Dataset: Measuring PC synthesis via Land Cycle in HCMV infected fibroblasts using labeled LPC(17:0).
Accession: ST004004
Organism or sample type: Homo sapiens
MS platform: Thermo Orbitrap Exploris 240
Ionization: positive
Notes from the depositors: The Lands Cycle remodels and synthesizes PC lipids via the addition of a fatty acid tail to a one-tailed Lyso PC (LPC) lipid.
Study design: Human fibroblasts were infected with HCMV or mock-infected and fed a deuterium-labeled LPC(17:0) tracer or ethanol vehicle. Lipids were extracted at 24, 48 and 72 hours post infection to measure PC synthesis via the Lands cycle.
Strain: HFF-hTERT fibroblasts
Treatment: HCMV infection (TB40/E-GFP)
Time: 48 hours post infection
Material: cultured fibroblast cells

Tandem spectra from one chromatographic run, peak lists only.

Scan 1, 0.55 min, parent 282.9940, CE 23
(214.188,89%)
(171.226,81%)
(163.495,81%)
(150.807,92%)
(86.739,89%)
(73.536,80%)
(54.450,100%)

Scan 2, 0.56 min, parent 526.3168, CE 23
(369.462,89%)
(272.708,82%)
(252.299,89%)
(154.858,87%)
(128.804,91%)
(73.659,100%)
(69.301,89%)
(68.150,81%)
(68.133,99%)

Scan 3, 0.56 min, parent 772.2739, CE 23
(233.952,94%)
(155.951,100%)
(121.149,92%)
(81.983,91%)

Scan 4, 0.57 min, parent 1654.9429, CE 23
(650.196,83%)
(413.314,95%)
(377.932,86%)
(274.238,84%)
(160.987,87%)
(160.671,100%)

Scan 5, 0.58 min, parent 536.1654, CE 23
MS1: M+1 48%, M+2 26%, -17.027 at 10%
(415.036,39%)
(314.262,26%)
(299.062,100%)
(281.052,29%)
(240.251,26%)
(107.097,25%)
(74.928,26%)

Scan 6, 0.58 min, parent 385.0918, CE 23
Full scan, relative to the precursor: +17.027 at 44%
(385.092,100%)
(303.189,15%)
(245.656,15%)
(235.461,15%)
(226.625,18%)
(174.855,16%)
(84.308,15%)
(79.865,14%)
(79.574,15%)
(78.731,20%)
(75.266,14%)
(64.601,14%)
(52.493,14%)

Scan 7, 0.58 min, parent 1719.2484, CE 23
(426.702,100%)
(290.898,83%)
(288.764,100%)
(260.033,93%)
(213.535,87%)

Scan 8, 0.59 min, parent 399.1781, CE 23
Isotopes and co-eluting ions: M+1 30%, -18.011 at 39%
(399.178,100%)
(348.948,3%)
(267.938,3%)
(71.100,3%)

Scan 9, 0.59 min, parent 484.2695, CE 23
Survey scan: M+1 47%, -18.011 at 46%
(484.275,100%)
(441.847,69%)
(421.236,66%)
(288.893,72%)
(288.091,80%)

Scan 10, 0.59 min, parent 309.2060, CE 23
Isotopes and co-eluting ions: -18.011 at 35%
(203.071,100%)
(136.640,86%)
(122.586,88%)
(93.591,94%)
(68.567,85%)
(67.093,77%)
(64.947,81%)
(63.524,82%)
(52.623,80%)

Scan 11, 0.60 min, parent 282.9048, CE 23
(257.406,80%)
(216.282,75%)
(128.750,84%)
(100.617,82%)
(87.196,81%)
(76.199,72%)
(67.836,100%)
(67.445,83%)
(65.704,81%)
(60.723,79%)
(57.164,76%)

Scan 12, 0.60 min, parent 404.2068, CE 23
(213.555,91%)
(179.967,94%)
(111.832,97%)
(104.607,88%)
(88.310,89%)
(57.093,88%)
(55.010,100%)
(53.673,98%)
